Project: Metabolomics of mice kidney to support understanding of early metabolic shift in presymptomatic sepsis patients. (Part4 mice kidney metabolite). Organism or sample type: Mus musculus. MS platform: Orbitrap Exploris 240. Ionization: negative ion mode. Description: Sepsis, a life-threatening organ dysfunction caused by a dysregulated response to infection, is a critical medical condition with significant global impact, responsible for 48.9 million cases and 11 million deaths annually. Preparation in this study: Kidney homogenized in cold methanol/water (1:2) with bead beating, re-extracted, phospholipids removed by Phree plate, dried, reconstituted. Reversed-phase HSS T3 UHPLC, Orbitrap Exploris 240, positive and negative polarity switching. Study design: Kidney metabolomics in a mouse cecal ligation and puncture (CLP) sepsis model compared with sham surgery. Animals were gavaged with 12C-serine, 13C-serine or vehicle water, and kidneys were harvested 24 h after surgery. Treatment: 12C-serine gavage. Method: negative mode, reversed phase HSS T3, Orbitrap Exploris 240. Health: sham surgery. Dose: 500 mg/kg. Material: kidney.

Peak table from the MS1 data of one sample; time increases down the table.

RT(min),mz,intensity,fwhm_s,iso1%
6.25,396.021,1.3e5,3,-
6.25,330.167,1.2e5,5,-
6.25,324.115,1.2e5,3,-
6.25,385.992,7.2e4,3,-
6.25,460.191,6.3e4,3,-
6.25,444.196,6.0e4,3,-
6.27,605.258,1.9e5,3,24
6.27,315.096,9.6e4,3,-
6.27,347.033,8.1e4,3,-
6.27,392.031,7.2e4,3,-
6.27,275.104,6.5e4,3,-
6.27,364.151,6.3e4,3,-
6.27,382.175,5.5e4,5,-
6.28,429.236,9.5e4,3,-
6.28,759.890,8.3e4,3,103
6.29,279.099,4.2e5,3,13
6.29,261.088,3.1e5,3,-
6.29,753.474,1.7e5,3,39
6.29,500.309,1.1e5,3,-
6.29,803.892,5.0e4,3,-
6.30,311.943,1.1e5,3,-
6.30,314.172,9.9e4,3,-
6.30,372.214,6.6e4,2,-
6.30,301.914,5.6e4,3,-
6.30,358.198,4.8e4,4,-
6.31,273.146,1.5e5,3,-
6.31,778.927,1.1e5,2,99
6.31,300.193,8.3e4,4,-
6.31,369.178,8.0e4,3,-
6.31,657.359,6.4e4,3,-
6.31,542.245,6.1e4,3,-
6.31,748.359,5.8e4,3,-
6.32,356.017,2.9e5,3,-
6.32,158.082,2.3e5,3,-
6.32,407.193,2.0e5,3,-
6.32,733.847,1.8e5,3,97
6.32,692.293,1.4e5,3,-
6.32,377.027,9.0e4,3,-
6.32,403.220,6.5e4,3,-
6.32,265.133,6.4e4,3,-
6.32,676.295,5.6e4,3,-
6.32,333.076,5.6e4,3,-
6.33,329.081,3.3e5,3,-
6.33,742.394,3.0e5,3,-
6.33,220.065,3.0e5,3,-
6.33,343.148,2.9e5,3,-
6.33,319.052,2.8e5,3,-
6.33,297.143,2.5e5,3,-
6.33,355.028,2.4e5,3,-
6.33,328.073,1.7e5,3,-
6.33,357.025,1.5e5,3,-
6.33,331.081,1.5e5,3,-
6.33,372.083,1.4e5,3,-
6.33,357.251,1.3e5,3,-
6.33,397.068,1.2e5,3,-
6.33,345.125,1.1e5,3,-
6.33,365.131,1.1e5,3,-
6.33,370.084,1.0e5,3,-
6.33,475.011,1.0e5,3,-
6.33,442.065,9.4e4,3,-
6.33,387.055,9.2e4,3,-
6.33,318.044,9.1e4,3,-
6.33,500.284,8.8e4,3,-
6.33,321.049,8.5e4,3,-
6.33,230.153,8.3e4,3,-
6.33,112.988,8.0e4,7,-
6.33,362.054,7.6e4,3,-
6.33,465.056,7.1e4,3,-
6.33,378.035,6.3e4,3,-
6.33,358.084,5.8e4,3,-
6.33,314.134,5.6e4,3,-
6.33,515.236,5.4e4,5,-
6.33,432.037,5.0e4,3,-
6.34,293.151,3.1e5,3,-
6.34,378.203,1.4e5,3,-
6.34,385.257,7.9e4,3,-
6.34,419.194,6.2e4,3,-
6.35,652.840,1.4e5,3,64
6.35,948.499,5.8e4,3,-
6.37,819.430,3.1e5,3,89
6.37,779.378,2.7e5,3,79
6.37,165.019,2.4e5,5,9
6.37,290.115,1.7e5,3,-
6.37,676.324,1.5e5,3,73
6.37,724.880,1.1e5,3,89
6.37,121.030,1.1e5,5,-
6.37,910.464,9.8e4,3,-
6.37,710.316,6.1e4,3,-
6.37,380.183,5.4e4,3,-
6.37,431.194,5.1e4,2,-
6.38,136.910,3.2e5,63,-
6.38,408.062,1.3e5,3,-
6.38,969.464,8.4e4,3,42
6.38,625.819,7.4e4,3,-
6.38,407.207,6.9e4,3,-
6.38,398.034,6.0e4,3,-
6.38,882.982,5.7e4,3,-
6.38,845.942,5.1e4,2,-
6.39,447.224,3.1e5,3,19
6.39,561.217,2.6e5,3,-
6.39,317.126,1.7e5,3,-
6.39,331.141,1.3e5,3,-
6.39,485.223,1.1e5,3,-
6.39,327.135,1.1e5,3,-
6.39,138.907,9.9e4,62,-
6.39,260.104,8.6e4,3,-
6.39,259.130,4.8e4,3,-
6.40,364.188,3.8e5,3,18
6.40,948.954,2.4e5,3,104
6.40,401.204,1.2e5,3,-
6.40,478.181,8.2e4,3,-
6.41,444.196,7.8e4,3,-
6.41,515.284,4.8e4,3,-
6.42,619.274,4.0e5,3,37
6.42,391.116,1.7e5,3,-
6.42,274.120,1.2e5,3,-
6.42,524.249,8.4e4,3,-
6.42,277.123,8.3e4,3,-
6.42,92.920,7.7e4,63,-
6.42,358.198,7.5e4,3,-
6.42,344.219,7.3e4,3,-
6.42,414.186,5.7e4,3,-
6.43,304.130,2.2e5,3,-
6.43,647.327,2.2e5,3,56
6.43,556.260,1.1e5,3,-
6.43,478.245,9.4e4,3,-
6.43,300.193,9.2e4,3,-
6.43,334.177,6.9e4,3,-
6.43,519.208,6.1e4,3,-
6.44,527.320,9.0e4,3,-
6.44,779.434,7.0e4,3,-
6.44,428.194,5.4e4,3,-
6.45,438.073,1.2e5,3,-
6.45,460.191,1.1e5,3,-
6.45,428.045,9.4e4,3,-
6.45,360.177,8.7e4,3,-
6.45,407.143,7.9e4,3,-
6.45,134.061,6.3e4,3,-
6.45,382.175,6.2e4,3,-
6.45,765.932,5.0e4,3,-
6.45,383.047,4.8e4,2,-
6.47,331.036,3.5e5,3,15
6.47,356.984,2.2e5,3,-
6.47,270.093,1.7e5,3,-
6.47,321.007,1.7e5,3,-
6.47,332.125,1.7e5,3,-
6.47,358.981,1.4e5,3,-
6.47,213.964,1.4e5,4,-
6.47,278.125,1.3e5,3,-
6.47,158.082,1.2e5,3,-
6.47,346.112,7.6e4,3,-
6.47,390.019,5.1e4,3,-
6.48,534.294,2.4e5,3,-
6.48,314.209,1.3e5,3,-
6.48,390.134,1.1e5,3,-
6.48,167.035,1.1e5,3,-
6.48,389.223,1.0e5,3,-
6.49,378.065,2.7e5,3,-
6.49,898.501,2.6e5,3,39
6.49,586.271,2.5e5,3,32
6.49,508.255,1.7e5,3,-
6.49,343.096,9.2e4,3,-
6.49,357.214,8.9e4,3,-
6.49,518.284,8.5e4,3,-
6.49,417.229,8.5e4,3,-
6.49,369.044,8.4e4,3,-
6.49,368.036,8.3e4,3,-
6.49,380.062,7.8e4,3,-
6.49,535.275,7.8e4,3,33
6.49,510.252,5.4e4,3,-
6.49,476.168,5.0e4,3,-
6.49,163.040,4.7e4,7,-
6.50,332.165,2.1e5,3,-
6.50,446.158,6.3e4,5,-
6.51,406.050,3.8e5,3,13
6.51,456.294,2.8e5,3,-
6.51,644.305,2.6e5,3,-
6.51,375.120,2.3e5,3,-
6.51,396.022,2.0e5,3,-
6.51,516.316,1.9e5,2,-
6.51,470.310,5.9e4,3,-
6.52,499.239,2.3e5,6,27
6.52,681.839,1.3e5,3,-
6.52,421.223,1.2e5,6,23
6.52,271.166,1.1e5,3,-
6.52,318.110,1.0e5,3,-
6.52,307.130,7.3e4,2,-
6.52,257.049,5.5e4,3,-
6.53,377.133,3.0e5,3,-
6.53,363.065,2.1e5,3,-
6.53,151.040,2.0e5,3,-
6.53,743.911,1.9e5,3,95
6.53,388.005,1.8e5,3,-
6.53,331.128,1.7e5,3,-
6.53,353.036,1.3e5,3,-
6.53,649.394,1.1e5,2,-
6.53,809.894,1.1e5,3,76
6.53,389.012,9.9e4,3,-
6.53,365.065,9.3e4,3,-
6.53,390.170,9.0e4,2,-
6.53,362.056,8.3e4,3,-
6.53,448.241,7.9e4,5,-
6.53,399.115,7.5e4,3,-
6.53,476.050,6.9e4,3,-
6.53,391.009,6.6e4,2,-
6.53,431.053,6.5e4,2,-
6.53,529.296,6.0e4,5,-
6.53,406.067,6.0e4,3,-
6.53,404.068,5.7e4,3,-
6.53,348.118,4.7e4,3,-
6.54,188.093,3.6e5,3,-
6.54,358.198,3.1e5,3,16
6.54,598.234,2.1e5,3,22
6.54,295.112,1.9e5,3,-
6.54,520.218,1.6e5,3,-
6.54,843.911,1.3e5,3,78
6.54,547.237,9.2e4,3,-
6.54,484.242,7.4e4,3,-
6.54,137.024,6.4e4,3,-
6.54,478.181,4.8e4,3,-
6.54,482.262,4.8e4,3,-
6.55,599.274,3.9e5,3,71
6.55,319.140,3.3e5,3,-
6.55,655.416,2.7e5,3,38
6.55,489.236,2.1e5,3,-
6.55,785.898,1.9e5,3,107
6.55,529.250,8.0e4,3,43
6.55,145.051,5.7e4,6,-
6.56,343.199,3.2e5,3,-
6.56,385.246,2.4e5,5,21
6.56,457.192,8.4e4,3,-
6.56,408.178,7.2e4,3,-
6.56,780.916,7.1e4,3,85
6.56,403.199,6.6e4,3,-
6.58,444.196,1.8e5,3,-
6.58,784.818,1.2e5,3,72
6.58,663.810,7.0e4,2,-
6.59,316.188,3.9e5,3,-
6.59,330.204,3.4e5,3,18
6.59,654.335,1.6e5,3,65
6.59,430.181,1.1e5,3,-
6.59,767.341,5.1e4,3,-
6.59,472.058,5.1e4,3,-
6.59,405.214,4.7e4,3,-
6.60,576.239,2.3e5,3,45
6.60,333.068,1.7e5,3,-
6.60,368.036,1.4e5,3,-
6.60,422.193,1.2e5,3,-
6.60,369.044,1.1e5,3,-
6.60,692.399,9.5e4,3,-
6.60,370.033,9.0e4,3,-
6.60,431.215,8.8e4,3,-
6.60,371.041,6.7e4,3,-
6.60,456.081,6.1e4,3,-
6.60,359.140,5.9e4,3,-
6.60,417.218,5.1e4,4,-
6.61,586.268,4.1e5,3,-
6.61,357.164,3.3e5,3,-
6.61,588.398,3.2e5,3,30
6.61,544.372,2.6e5,3,-
6.61,458.212,2.6e5,3,20
6.61,343.096,2.5e5,3,-
6.61,311.159,2.0e5,3,-
6.61,380.196,1.9e5,3,21
6.61,414.186,1.4e5,3,-
6.61,695.793,1.3e5,3,-
6.61,342.088,1.2e5,3,-
6.61,386.099,1.1e5,3,-
6.61,379.146,1.1e5,3,-
6.61,390.224,1.1e5,3,-
6.61,411.084,1.0e5,3,-
6.61,578.356,9.7e4,3,-
6.61,415.220,9.7e4,3,-
6.61,345.096,9.6e4,3,-
6.61,384.099,9.0e4,3,-
6.61,279.148,8.9e4,3,-
6.61,401.071,8.0e4,3,42
6.61,423.144,7.6e4,3,-
6.61,344.219,7.1e4,3,-
6.61,489.027,6.8e4,3,-
6.61,334.177,6.5e4,4,-
6.61,953.999,5.8e4,2,-
6.61,335.064,5.3e4,3,-
6.61,336.170,5.2e4,5,-
6.61,328.149,4.8e4,3,-
6.62,286.177,3.4e5,3,16
6.62,371.266,3.1e5,3,20
6.62,616.313,2.4e5,3,42
6.62,710.855,2.1e5,3,79
6.62,714.880,1.3e5,3,95
6.62,444.226,1.2e5,3,-
6.62,392.219,1.1e5,3,-
6.62,366.146,8.8e4,3,-
6.62,400.170,8.8e4,3,-
6.62,667.284,8.5e4,3,-
6.62,392.183,7.3e4,3,-
6.62,766.345,7.1e4,3,-
6.62,615.409,6.2e4,5,-
6.62,370.154,5.7e4,3,-
6.62,710.332,5.7e4,3,-
6.62,631.404,5.1e4,3,-
6.62,380.182,5.1e4,7,-
6.62,754.850,4.9e4,3,-
6.63,399.273,3.4e5,3,22
6.63,333.113,2.3e5,3,-
6.63,501.218,8.5e4,3,-
6.63,431.251,8.2e4,3,-
6.63,792.906,7.9e4,3,-
6.63,387.225,7.5e4,4,-
6.63,601.321,6.2e4,3,-
6.63,203.092,6.2e4,3,-
6.63,189.113,5.4e4,3,-
6.63,877.486,5.1e4,3,-
6.63,423.201,5.0e4,2,-
6.64,259.130,4.2e5,5,11
6.64,705.407,3.8e5,3,40
6.64,192.067,3.7e5,3,-
6.64,485.223,3.6e5,3,21
6.64,732.426,2.5e5,3,-
6.64,669.431,2.4e5,3,29
6.64,783.424,2.4e5,3,-
6.64,407.206,2.2e5,3,-
6.64,715.436,2.1e5,3,45
6.64,417.235,1.6e5,3,-
6.64,371.230,1.5e5,3,-
6.64,916.452,1.3e5,3,90
6.64,434.226,1.2e5,3,-
6.64,728.414,1.0e5,3,-
6.64,949.397,9.5e4,3,112
6.64,409.203,7.6e4,3,-
6.64,229.119,5.2e4,3,-
6.65,489.124,3.1e5,3,23
6.65,421.137,2.5e5,3,-
6.65,375.131,2.4e5,3,-
6.65,411.108,2.3e5,3,-
6.65,357.214,1.6e5,3,-
6.65,438.127,1.5e5,3,-
6.65,344.165,1.3e5,3,-
6.65,512.229,1.2e5,3,-
6.65,590.244,1.1e5,3,-
6.65,605.832,1.1e5,3,57
6.65,255.089,9.4e4,3,-
6.65,421.209,8.8e4,3,-
6.65,471.206,8.7e4,3,-
6.65,539.247,8.7e4,3,-
6.65,858.383,8.0e4,3,-
6.65,522.257,7.8e4,3,-
6.65,413.104,7.5e4,3,-
6.65,459.246,5.0e4,3,-
6.66,357.178,2.4e5,3,-
6.66,430.181,2.2e5,3,-
6.66,326.209,1.8e5,3,-
6.66,159.066,1.2e5,3,-
6.66,360.214,1.1e5,3,-
6.66,279.084,1.0e5,3,-
6.66,545.276,9.9e4,3,-
6.66,488.273,7.9e4,3,-
6.66,435.226,7.2e4,3,-
6.66,380.230,5.9e4,5,-
6.68,456.283,1.8e5,2,-
6.68,241.119,1.7e5,3,-
6.68,314.209,1.2e5,5,-
6.68,904.959,1.2e5,3,125
6.68,350.185,9.0e4,3,-
6.68,428.201,8.1e4,3,-
6.68,373.188,7.6e4,5,-
6.68,445.231,7.0e4,2,-
6.68,429.235,6.7e4,3,-
6.68,443.251,6.0e4,3,-
6.68,391.198,4.8e4,4,-
6.68,433.257,4.7e4,3,-
6.69,638.280,3.9e5,3,65
6.69,344.182,2.2e5,3,-
6.69,558.388,1.2e5,3,-
6.69,392.183,1.2e5,5,37
6.69,613.393,9.3e4,3,-
6.69,875.449,7.3e4,2,-
6.69,370.033,7.1e4,3,-
6.69,769.889,7.1e4,3,76
6.69,456.081,6.6e4,3,-
6.69,560.367,6.3e4,3,-
6.69,335.065,5.3e4,3,-
6.69,571.310,4.7e4,2,-
6.70,586.268,4.0e5,3,32
6.70,357.164,4.0e5,3,17
6.70,358.198,3.3e5,3,-
6.70,343.096,3.1e5,3,-
6.70,311.159,2.9e5,3,-
6.70,261.125,2.3e5,3,-
6.70,576.239,2.3e5,3,-
6.70,409.092,1.9e5,3,-
6.70,333.068,1.9e5,3,-
6.70,379.146,1.6e5,3,-
6.70,436.111,1.4e5,4,-
6.70,414.167,1.3e5,3,-
6.70,345.096,1.2e5,5,-
6.70,754.375,1.2e5,4,-
6.70,279.148,1.1e5,3,-
6.70,386.099,1.1e5,3,-
6.70,384.099,1.1e5,3,-
